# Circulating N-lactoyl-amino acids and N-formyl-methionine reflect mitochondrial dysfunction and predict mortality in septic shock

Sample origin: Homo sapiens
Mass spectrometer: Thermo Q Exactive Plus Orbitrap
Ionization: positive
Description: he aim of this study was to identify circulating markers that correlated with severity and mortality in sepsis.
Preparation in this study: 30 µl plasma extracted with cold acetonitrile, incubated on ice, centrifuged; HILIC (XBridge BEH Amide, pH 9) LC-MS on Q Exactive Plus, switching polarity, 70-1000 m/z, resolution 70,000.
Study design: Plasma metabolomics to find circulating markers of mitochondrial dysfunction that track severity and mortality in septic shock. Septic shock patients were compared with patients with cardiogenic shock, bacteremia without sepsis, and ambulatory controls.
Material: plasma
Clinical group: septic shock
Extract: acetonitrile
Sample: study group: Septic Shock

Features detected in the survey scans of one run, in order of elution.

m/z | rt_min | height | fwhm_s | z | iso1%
192.074 | 5.74 | 7.6e5 | 5 | - | -
291.127 | 5.74 | 7.0e5 | 3 | - | -
125.021 | 5.74 | 6.7e5 | 5 | - | -
351.068 | 5.74 | 6.6e5 | 5 | - | -
173.030 | 5.74 | 6.1e5 | 3 | - | -
182.058 | 5.74 | 5.1e5 | 6 | - | -
154.084 | 5.74 | 5.0e5 | 5 | - | -
122.964 | 5.74 | 4.9e5 | 7 | - | -
137.984 | 5.74 | 4.8e5 | 5 | - | -
464.952 | 5.74 | 4.0e5 | 5 | - | -
76.039 | 5.74 | 2.8e5 | 6 | - | -
225.157 | 5.76 | 1.2e6 | 5 | - | -
612.984 | 5.76 | 1.2e6 | 10 | - | -
204.013 | 5.76 | 1.1e6 | 7 | - | -
244.005 | 5.76 | 1.1e6 | 6 | - | -
137.029 | 5.76 | 9.0e5 | 7 | - | -
554.942 | 5.76 | 7.6e5 | 6 | - | -
165.100 | 5.76 | 7.6e5 | 6 | - | -
257.143 | 5.76 | 7.4e5 | 3 | - | -
636.945 | 5.76 | 7.0e5 | 7 | - | -
694.987 | 5.76 | 6.7e5 | 8 | - | -
307.970 | 5.76 | 6.3e5 | 5 | - | -
241.998 | 5.76 | 5.9e5 | 6 | - | -
575.976 | 5.76 | 5.9e5 | 8 | - | -
335.095 | 5.76 | 5.8e5 | 6 | - | -
776.989 | 5.76 | 5.3e5 | 6 | - | -
473.983 | 5.76 | 5.3e5 | 6 | - | -
202.006 | 5.76 | 4.9e5 | 5 | - | -
266.097 | 5.76 | 4.7e5 | 7 | - | -
301.990 | 5.76 | 4.6e5 | 5 | - | -
546.955 | 5.76 | 4.3e5 | 9 | - | -
357.157 | 5.76 | 3.3e5 | 5 | - | -
628.957 | 5.76 | 3.3e5 | 7 | - | -
301.035 | 5.76 | 3.1e5 | 9 | - | -
722.941 | 5.76 | 3.1e5 | 11 | - | -
135.003 | 5.76 | 2.9e5 | 35 | - | -
166.084 | 5.76 | 2.9e5 | 6 | - | -
328.035 | 5.76 | 2.4e5 | 7 | - | -
614.027 | 5.78 | 8.7e5 | 5 | - | -
391.980 | 5.78 | 8.0e5 | 7 | - | -
448.015 | 5.78 | 7.3e5 | 6 | - | -
530.018 | 5.78 | 7.2e5 | 6 | - | -
555.986 | 5.78 | 7.1e5 | 5 | - | -
75.444 | 5.78 | 6.5e5 | 3 | - | -
366.012 | 5.78 | 6.2e5 | 6 | - | -
696.030 | 5.78 | 6.0e5 | 6 | - | -
134.019 | 5.78 | 5.7e5 | 8 | - | -
637.989 | 5.78 | 5.1e5 | 6 | - | -
244.954 | 5.78 | 5.0e5 | 11 | - | -
778.032 | 5.78 | 4.7e5 | 6 | - | -
587.956 | 5.78 | 4.5e5 | 6 | - | -
535.496 | 5.78 | 4.4e5 | 6 | - | -
669.960 | 5.78 | 4.4e5 | 8 | - | -
710.961 | 5.78 | 3.7e5 | 9 | - | -
612.021 | 5.78 | 3.7e5 | 5 | - | -
792.963 | 5.78 | 3.4e5 | 10 | - | -
576.498 | 5.78 | 3.3e5 | 6 | - | -
186.982 | 5.78 | 3.2e5 | 20 | - | -
858.992 | 5.78 | 2.6e5 | 9 | - | -
298.025 | 5.78 | 2.5e5 | 5 | - | -
635.982 | 5.78 | 2.3e5 | 6 | - | -
763.942 | 5.78 | 2.1e5 | 9 | - | -
80.948 | 5.78 | 1.4e5 | 8 | - | -
418.988 | 5.80 | 7.3e5 | 23 | - | -
211.058 | 5.80 | 3.8e5 | 6 | - | -
989.984 | 5.80 | 3.6e5 | 11 | - | -
233.040 | 5.80 | 3.5e5 | 5 | - | -
138.013 | 5.80 | 1.5e5 | 31 | - | -
855.000 | 5.82 | 9.8e5 | 10 | - | -
732.497 | 5.82 | 9.7e5 | 9 | - | -
720.016 | 5.82 | 9.4e5 | 9 | - | -
323.032 | 5.82 | 7.5e5 | 7 | - | -
896.001 | 5.82 | 6.7e5 | 9 | 1 | 25
826.480 | 5.82 | 5.7e5 | 10 | 2 | 51
855.502 | 5.82 | 4.6e5 | 13 | - | -
84.555 | 5.82 | 4.4e5 | 6 | - | -
657.979 | 5.82 | 4.1e5 | 7 | - | -
761.518 | 5.82 | 3.9e5 | 6 | - | -
679.515 | 5.82 | 3.6e5 | 6 | - | -
450.977 | 5.82 | 3.4e5 | 7 | - | -
966.022 | 5.82 | 3.4e5 | 9 | 2 | 78
534.975 | 5.82 | 3.2e5 | 7 | - | -
498.969 | 5.82 | 3.1e5 | 11 | - | -
554.999 | 5.82 | 2.4e5 | 30 | - | -
908.983 | 5.82 | 2.2e5 | 6 | - | -
87.749 | 5.82 | 1.9e5 | 30 | - | -
878.961 | 5.83 | 1.1e6 | 9 | - | -
907.982 | 5.83 | 9.8e5 | 15 | 2 | 57
691.495 | 5.83 | 9.8e5 | 11 | 2 | 66
662.474 | 5.83 | 9.2e5 | 18 | - | -
336.986 | 5.83 | 9.0e5 | 33 | - | -
802.019 | 5.83 | 8.0e5 | 9 | 2 | 50
500.991 | 5.83 | 6.9e5 | 18 | - | -
638.011 | 5.83 | 6.5e5 | 10 | 2 | 42
785.478 | 5.83 | 6.3e5 | 15 | - | -
773.499 | 5.83 | 5.9e5 | 9 | - | -
937.002 | 5.83 | 5.7e5 | 9 | 1 | 30
978.003 | 5.83 | 5.2e5 | 8 | 2 | 80
582.994 | 5.83 | 5.0e5 | 15 | - | -
838.460 | 5.83 | 4.9e5 | 7 | - | -
